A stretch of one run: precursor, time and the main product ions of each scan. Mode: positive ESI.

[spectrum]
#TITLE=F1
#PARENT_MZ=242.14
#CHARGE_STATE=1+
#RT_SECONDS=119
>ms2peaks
127.04 4
131.02 2
135.01 5
141.13 1
149.07 1
151.89 1
154.01 1
156.13 3
157.89 19
163.01 2
168.39 2
171.70 1
180.04 2
181.98 4
182.95 4
184.18 1
184.92 1
185.93 100
192.74 3
196.11 2
196.83 1
198.00 1
199.16 2
199.97 77
207.17 2
210.01 3
211.04 2
212.15 5
213.09 2
214.01 3
224.00 71
224.98 35
226.87 9
233.62 3

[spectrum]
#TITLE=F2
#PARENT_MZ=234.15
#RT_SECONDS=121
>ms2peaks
71.98 3
90.90 5
99.16 6
114.14 3
119.02 5
120.04 10
134.89 3
137.85 9
140.18 4
146.03 24
146.97 6
147.98 78
148.98 5
157.94 3
160.02 37
161.04 6
164.03 11
166.06 7
173.99 6
175.04 34
175.95 40
176.97 10
178.08 4
184.86 6
188.03 27
189.15 8
191.00 6
192.95 3
198.17 4
198.99 6
202.01 4
203.97 8
204.97 72
205.96 60
216.04 100
216.95 86

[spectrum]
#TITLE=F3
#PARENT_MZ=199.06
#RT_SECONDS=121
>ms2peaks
57.96 4
70.88 2
71.88 100
73.99 3
82.96 3
84.91 4
88.12 2
97.86 2
100.08 8
110.07 4
113.05 2
114.13 2
125.05 9
126.06 7
128.02 20
128.90 11
134.80 22
135.86 3
139.10 10
140.01 95
141.02 64
141.99 11
149.04 2
152.04 15
153.05 5
154.16 11
156.13 4
157.14 11
160.49 3
162.16 6
166.89 41
169.48 5
171.10 19
181.00 71
182.08 36
189.57 4

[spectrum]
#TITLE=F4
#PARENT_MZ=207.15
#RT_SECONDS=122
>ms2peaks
71.00 3
72.00 70
72.97 5
88.95 35
95.05 1
101.07 4
102.02 3
107.04 2
123.92 3
128.95 5
132.89 36
133.93 3
135.93 100
137.01 5
139.02 3
145.07 27
146.07 2
147.04 5
148.07 5
150.07 2
150.94 88
161.10 3
161.92 8
162.58 2
163.09 3
164.12 8
164.91 58
174.95 13
175.99 6
177.06 8
179.01 2
185.59 4
188.92 53
189.95 53
192.11 2
198.58 2

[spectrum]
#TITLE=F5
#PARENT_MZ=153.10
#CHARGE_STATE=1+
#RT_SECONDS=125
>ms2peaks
83.96 68
124.92 3
126.04 8
134.90 14
136.01 100

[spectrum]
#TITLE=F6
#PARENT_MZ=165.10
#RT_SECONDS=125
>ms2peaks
69.99 3
70.96 2
72.96 3
91.00 3
93.11 2
94.98 5
97.06 6
104.88 1
106.03 2
108.06 11
108.96 4
110.12 2
118.86 1
121.95 17
122.97 37
124.04 2
131.63 2
132.77 100
134.88 1
136.02 11
137.01 10
146.97 23
147.86 28
149.98 3
156.63 2

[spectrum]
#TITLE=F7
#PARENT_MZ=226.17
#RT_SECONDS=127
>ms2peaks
82.02 1
114.00 2
124.00 1
125.85 1
126.98 2
137.04 6
138.13 2
138.91 11
139.91 3
140.99 3
142.05 15
143.97 1
147.74 3
151.99 2
153.01 3
154.88 9
155.91 14
165.94 3
166.93 55
169.96 100
179.95 5
180.97 4
182.03 4
182.96 15
183.95 78
191.07 5
193.92 3
195.05 3
195.58 3
198.05 7
199.99 1
208.02 43
208.94 50
209.86 1
211.07 1
216.85 2

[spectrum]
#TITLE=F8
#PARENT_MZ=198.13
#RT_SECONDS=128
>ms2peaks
57.98 5
70.93 5
83.95 1
85.13 2
96.96 6
99.07 2
113.88 11
120.24 1
123.97 6
126.99 3
127.99 9
138.04 2
138.81 2
139.98 100
141.09 1
141.92 1
150.56 2
153.07 3
155.00 2
156.12 1
161.64 8
165.97 11
170.01 12
179.89 12
181.03 16
183.65 1

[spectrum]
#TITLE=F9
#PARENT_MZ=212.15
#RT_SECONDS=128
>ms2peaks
69.03 1
70.90 3
77.12 2
85.04 7
98.99 2
99.89 2
111.98 1
114.13 3
126.00 1
127.02 5
128.07 6
137.97 2
138.93 3
140.09 4
141.01 9
141.90 8
144.00 2
151.09 5
152.05 4
154.06 3
155.93 6
163.01 3
164.85 2
167.05 11
167.95 2
168.97 9
169.96 100
175.62 1
177.08 3
180.05 5
181.19 1
183.17 8
184.05 11
194.03 39
194.98 47
203.03 7

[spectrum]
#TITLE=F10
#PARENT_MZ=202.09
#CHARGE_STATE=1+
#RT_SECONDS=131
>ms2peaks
85.92 1
102.03 5
113.87 1
124.02 12
131.91 12
139.76 2
144.10 2
145.88 100
157.07 1
158.99 5
166.01 2
167.12 1
169.83 2
174.07 13
184.02 31
184.96 31
187.06 2
193.69 1

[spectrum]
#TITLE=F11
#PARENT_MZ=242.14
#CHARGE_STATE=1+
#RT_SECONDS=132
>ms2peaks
113.09 2
126.21 1
127.00 2
129.00 2
134.06 1
154.93 12
157.94 13
158.95 1
162.08 1
162.95 3
170.93 2
171.90 5
179.97 3
180.67 1
182.02 3
182.96 3
185.91 69
189.27 2
193.04 2
196.10 6
198.01 1
198.99 5
199.97 57
206.20 1
207.11 2
209.98 2
210.90 1
212.08 3
212.99 1
214.15 2
224.04 100
225.00 21
227.11 2
232.89 4
233.64 3

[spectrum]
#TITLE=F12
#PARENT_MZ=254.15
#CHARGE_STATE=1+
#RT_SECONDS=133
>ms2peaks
87.94 14
126.10 1
127.06 4
137.91 2
139.01 8
142.04 1
155.97 11
166.87 30
170.03 2
175.02 1
184.97 1
186.14 2
193.94 4
196.78 3
198.06 2
199.90 7
204.13 1
210.23 2
211.39 5
213.02 2
220.12 4
220.95 3
223.94 100
225.98 2
228.19 3
238.02 33
239.06 23

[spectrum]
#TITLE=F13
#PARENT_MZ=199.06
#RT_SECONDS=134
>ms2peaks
71.01 9
71.89 100
73.91 2
86.07 5
90.03 2
99.03 3
99.71 2
102.11 2
112.96 6
121.95 1
125.92 9
127.00 9
127.89 17
128.92 20
135.06 20
138.86 2
139.96 81
141.03 32
142.00 10
142.87 2
149.11 2
152.00 4
152.83 7
154.03 8
155.89 7
156.96 3
157.87 2
159.95 1
162.09 6
162.69 4
167.02 38
170.10 9
171.04 27
181.05 73
182.02 58
190.53 3

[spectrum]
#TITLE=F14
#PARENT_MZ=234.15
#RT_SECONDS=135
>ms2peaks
87.85 3
99.09 9
116.11 3
120.08 7
127.10 7
130.98 3
133.05 4
133.92 7
144.49 3
145.00 8
145.91 37
147.98 69
149.12 7
151.85 3
160.15 22
171.09 3
173.13 7
174.01 56
174.94 63
176.16 17
178.07 13
188.12 24
188.99 3
190.08 9
190.98 11
192.25 4
192.90 2
198.95 6
201.94 7
204.92 8
205.97 59
216.01 80
216.95 100
217.82 3
219.12 10
225.47 4

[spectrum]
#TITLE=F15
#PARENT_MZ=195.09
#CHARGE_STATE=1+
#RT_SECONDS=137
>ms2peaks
88.90 16
106.95 3
110.02 4
117.96 2
121.05 2
124.77 1
127.00 7
132.27 2
132.89 20
134.16 1
135.05 3
135.87 6
137.02 9
137.91 100
148.91 2
150.04 1
151.09 10
152.08 1
159.93 4
163.10 5
164.98 5
167.05 5
176.98 57
177.93 18
186.70 3

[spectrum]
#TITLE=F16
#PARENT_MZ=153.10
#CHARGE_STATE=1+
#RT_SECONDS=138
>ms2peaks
58.83 2
70.12 8
73.08 11
83.83 100
90.70 8
91.78 11
111.29 6
123.05 14
124.02 30
124.71 13
135.13 5
136.01 17

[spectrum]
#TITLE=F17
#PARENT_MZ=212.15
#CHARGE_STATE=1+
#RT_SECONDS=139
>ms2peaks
71.01 2
84.95 3
126.03 1
126.98 5
127.89 1
134.00 1
138.09 1
140.06 2
141.12 3
141.99 3
152.06 6
154.09 12
155.95 4
162.98 5
166.04 3
167.09 1
168.95 5
169.95 57
175.63 1
180.00 6
182.03 2
182.91 4
184.03 5
194.06 35
194.98 100
203.10 1

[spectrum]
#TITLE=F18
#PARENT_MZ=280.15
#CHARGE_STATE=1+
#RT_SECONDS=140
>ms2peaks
87.88 12
90.02 2
127.02 3
139.60 3
142.01 2
144.98 6
148.91 4
151.06 2
163.00 3
176.09 2
180.01 3
180.82 1
184.05 17
190.99 93
194.01 55
196.04 2
201.75 2
204.09 1
206.03 4
207.97 3
210.08 2
211.89 30
220.01 27
220.98 2
221.98 6
224.92 1
234.14 3
235.08 2
237.08 3
243.99 2
245.19 2
247.98 90
250.16 4
252.03 4
262.01 100
263.02 80

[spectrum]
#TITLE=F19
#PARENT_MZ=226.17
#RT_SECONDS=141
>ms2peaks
70.90 8
98.98 9
113.06 1
122.96 1
126.01 4
132.87 3
138.05 4
140.05 2
141.15 1
141.90 14
143.90 1
150.94 1
156.07 14
162.99 1
166.12 3
166.98 6
167.99 1
169.05 3
169.98 100
179.55 4
182.12 2
183.02 17
183.97 87
185.01 1
194.01 4
195.05 49
198.22 12
208.00 53
209.01 87
209.84 1
217.69 3

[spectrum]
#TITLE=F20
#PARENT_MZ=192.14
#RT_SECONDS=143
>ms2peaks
70.08 2
71.91 47
85.91 2
103.04 2
104.91 62
105.94 3
118.96 12
120.87 2
122.28 2
130.90 3
133.08 8
134.25 4
145.92 2
147.07 3
148.94 5
150.04 4
156.95 8
157.84 2
159.89 100
162.04 2
163.00 50
163.99 4
173.97 30
174.90 69
177.00 3
183.61 5

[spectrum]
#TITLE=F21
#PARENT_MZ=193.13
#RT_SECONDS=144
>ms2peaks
93.91 1
95.96 1
105.84 2
108.02 2
118.86 1
119.98 3
125.04 2
133.08 7
133.92 2
135.99 19
147.94 5
148.92 6
149.84 2
150.93 31
157.72 2
160.95 9
162.06 4
163.19 3
164.04 6
164.99 5
169.76 2
170.78 1
174.94 100
175.96 17

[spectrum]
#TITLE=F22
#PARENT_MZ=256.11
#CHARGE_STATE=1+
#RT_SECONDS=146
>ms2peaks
87.88 31
102.98 1
126.09 2
134.08 2
138.94 17
156.14 2
158.83 1
159.87 2
166.90 100
167.67 1
186.10 2
194.11 2
196.12 1
199.79 2
205.88 2
209.07 1
209.93 3
211.07 2
212.04 4
212.78 2
220.94 2
223.95 62
225.90 1
227.08 2
228.16 2
237.99 29
238.94 13
247.35 1

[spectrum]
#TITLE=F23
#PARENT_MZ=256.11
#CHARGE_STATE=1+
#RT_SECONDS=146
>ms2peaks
55.06 4
61.37 4
63.78 4
75.27 4
88.08 10
117.92 5
118.04 12
139.03 100
140.14 8
148.11 11
167.03 72
171.14 4
182.33 4
208.31 5
224.08 19
256.11 50

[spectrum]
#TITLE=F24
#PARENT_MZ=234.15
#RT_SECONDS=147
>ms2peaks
70.02 3
71.88 32
85.97 8
98.91 2
99.89 12
101.05 2
104.88 2
119.00 8
120.09 2
132.91 8
145.00 3
145.98 6
146.92 100
148.00 12
158.04 2
159.98 6
162.84 2
174.07 3
174.88 13
175.90 4
177.96 2
184.01 1
188.04 6
189.04 1
191.08 1
193.08 8
204.05 2
205.04 1
206.20 6
216.06 15
216.94 15
224.71 2

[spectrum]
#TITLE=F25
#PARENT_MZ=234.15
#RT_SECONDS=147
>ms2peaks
50.55 3
54.31 4
54.53 3
59.29 4
65.49 3
67.57 4
72.08 7
81.60 3
84.49 4
91.77 4
94.20 4
105.07 7
111.41 4
116.52 4
119.09 32
131.03 3
133.06 9
145.06 7
147.08 100
148.11 5
151.49 5
154.91 4
174.09 6
177.01 4
190.42 3
207.24 4
227.50 4
234.15 32

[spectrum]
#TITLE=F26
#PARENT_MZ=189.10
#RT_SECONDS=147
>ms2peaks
72.00 8
89.81 5
91.04 4
98.92 2
103.72 5
108.79 5
111.01 12
112.97 4
125.00 2
126.85 8
129.92 2
130.95 12
132.04 3
142.96 26
144.17 18
144.93 34
145.91 36
146.99 47
154.08 3
157.09 24
158.85 10
160.07 4
161.01 31
168.92 2
170.92 73
171.98 100
174.17 2
180.03 6

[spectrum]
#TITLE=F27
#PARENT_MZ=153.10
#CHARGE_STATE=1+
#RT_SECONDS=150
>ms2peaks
83.91 100
91.00 5
109.17 4
109.87 10
120.80 12
124.95 13
134.97 92
135.71 8

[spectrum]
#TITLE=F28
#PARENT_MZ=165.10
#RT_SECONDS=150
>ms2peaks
106.92 3
107.94 2
119.04 2
121.91 4
122.99 16
132.80 100
136.03 1
146.97 7
147.93 68
149.89 3

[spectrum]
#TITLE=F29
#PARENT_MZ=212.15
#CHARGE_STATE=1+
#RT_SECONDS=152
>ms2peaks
85.04 3
128.10 1
138.06 2
138.97 2
141.02 43
141.87 4
152.98 3
156.02 3
163.03 9
166.91 17
167.89 1
169.91 73
175.97 1
180.02 7
184.05 12
194.04 22
194.97 100
203.91 2

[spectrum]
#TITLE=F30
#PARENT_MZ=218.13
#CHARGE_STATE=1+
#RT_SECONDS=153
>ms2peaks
70.88 28
87.93 2
114.11 1
118.83 1
119.89 1
147.90 96
159.98 1
163.17 1
171.98 2
172.86 2
174.90 5
175.86 18
181.99 5
190.16 5
199.91 19
200.96 100
203.25 1
208.95 3

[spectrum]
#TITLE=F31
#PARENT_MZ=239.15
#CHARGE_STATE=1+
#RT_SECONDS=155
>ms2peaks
71.95 13
72.98 2
87.97 5
88.95 1
98.01 1
121.99 2
124.99 1
135.96 9
138.83 1
139.92 1
148.90 9
149.93 23
151.95 1
152.98 13
153.97 18
164.99 2
165.99 4
168.02 3
169.12 2
170.95 13
178.95 2
182.00 100
182.79 3
192.99 3
194.00 6
194.97 32
196.11 2
204.09 2
206.99 12
211.10 1
220.95 26
221.95 13

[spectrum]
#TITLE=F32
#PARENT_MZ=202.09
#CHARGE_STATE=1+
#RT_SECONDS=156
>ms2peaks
71.98 2
88.05 2
96.14 2
101.90 10
123.16 1
123.89 14
131.07 1
131.96 9
144.20 3
145.88 100
156.13 5
157.12 2
157.98 1
159.12 2
160.06 3
165.92 4
169.11 1
170.02 7
173.92 8
183.03 1
183.99 63
184.92 77
187.09 2
188.02 1

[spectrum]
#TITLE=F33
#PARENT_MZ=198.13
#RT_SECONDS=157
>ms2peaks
57.96 7
70.97 5
84.96 2
97.90 2
98.96 5
105.79 1
113.88 14
121.22 2
124.01 6
125.04 1
125.69 2
128.02 15
137.07 1
137.95 3
139.05 9
140.01 100
141.97 7
151.93 2
152.93 2
154.02 1
155.04 4
156.12 3
163.06 2
165.91 10
169.93 11
179.92 26
181.00 41
189.50 6

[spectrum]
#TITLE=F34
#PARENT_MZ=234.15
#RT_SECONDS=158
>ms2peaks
70.00 2
71.89 25
86.02 8
88.04 1
92.95 2
98.89 2
100.05 4
117.09 2
118.96 16
120.04 2
133.18 4
145.96 10
146.89 100
147.94 16
149.10 3
159.07 2
160.06 9
162.91 2
166.00 2
174.12 7
175.05 13
175.89 14
177.12 3
184.96 2
188.11 5
188.97 5
189.89 2
191.04 4
191.98 3
193.11 4
198.97 2
202.04 3
203.97 6
206.01 13
215.99 46
216.90 18

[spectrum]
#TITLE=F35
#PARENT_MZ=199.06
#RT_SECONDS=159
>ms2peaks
58.10 4
70.91 8
71.91 100
73.97 5
84.00 2
100.66 4
109.07 8
111.02 7
114.97 7
118.12 3
120.91 3
125.02 5
127.12 9
127.98 21
128.81 29
134.83 22
139.01 8
140.01 87
141.10 33
142.14 9
148.54 3
152.12 21
153.05 6
153.86 4
155.00 5
156.07 7
157.00 7
162.17 6
163.11 5
166.85 58
171.00 19
181.07 50
182.05 83
184.84 5
189.45 2
190.36 23

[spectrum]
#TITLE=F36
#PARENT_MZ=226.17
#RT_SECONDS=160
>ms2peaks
70.90 5
84.95 3
90.06 1
98.95 3
125.92 19
127.04 2
141.93 11
143.95 3
154.95 4
156.16 13
168.11 1
169.12 1
169.93 48
180.85 2
183.02 10
183.99 35
194.06 4
195.10 1
196.80 1
198.08 1
207.46 1
208.09 100
209.13 23

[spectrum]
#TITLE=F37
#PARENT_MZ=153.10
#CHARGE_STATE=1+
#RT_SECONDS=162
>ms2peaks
79.92 4
83.92 100
92.05 36
93.01 16
95.03 17
95.92 3
106.87 7
108.71 15
110.70 6
112.03 8
117.00 4
121.00 11
122.92 4
124.94 65
134.98 64
136.03 61

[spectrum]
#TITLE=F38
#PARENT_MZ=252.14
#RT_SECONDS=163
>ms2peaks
87.88 6
89.93 12
117.00 4
142.90 6
159.99 1
162.97 100
181.09 3
206.06 2
207.01 1
208.93 2
217.03 2
219.99 4
223.99 45
234.03 7
234.87 10

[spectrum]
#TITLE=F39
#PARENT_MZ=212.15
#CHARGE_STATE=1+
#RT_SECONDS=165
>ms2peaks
70.97 2
85.13 2
112.03 1
114.07 1
128.03 2
134.06 3
140.03 3
141.11 15
142.14 5
143.01 1
152.11 2
154.15 2
155.97 5
163.06 8
165.06 2
166.11 3
166.84 2
168.02 2
169.08 5
170.01 100
170.69 2
176.20 1
179.89 14
180.82 1
182.99 2
184.01 4
194.05 27
195.00 58
197.05 1

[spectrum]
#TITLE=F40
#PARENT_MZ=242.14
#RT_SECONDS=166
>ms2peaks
127.05 1
140.15 2
141.02 3
152.03 1
157.88 6
170.99 2
171.92 1
183.01 6
185.93 47
190.04 2
193.13 2
196.10 1
196.96 3
197.97 10
198.97 4
199.95 37
206.22 1
209.99 3
211.06 1
211.98 2
224.02 100
224.97 33
227.03 2
233.23 2

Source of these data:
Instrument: LTQ Orbitrap XL
Preparation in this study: LC-HRMS/MS on LTQ Orbitrap XL, positive electrospray ionization mode.
Study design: Non-target screening of polar organic contaminants in Swiss wastewater effluent using high resolution MS/MS.
This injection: method: positive mode, LTQ Orbitrap XL; material: wastewater effluent
Project: Characterising Swiss Wastewater with HR-MS/MS 2014
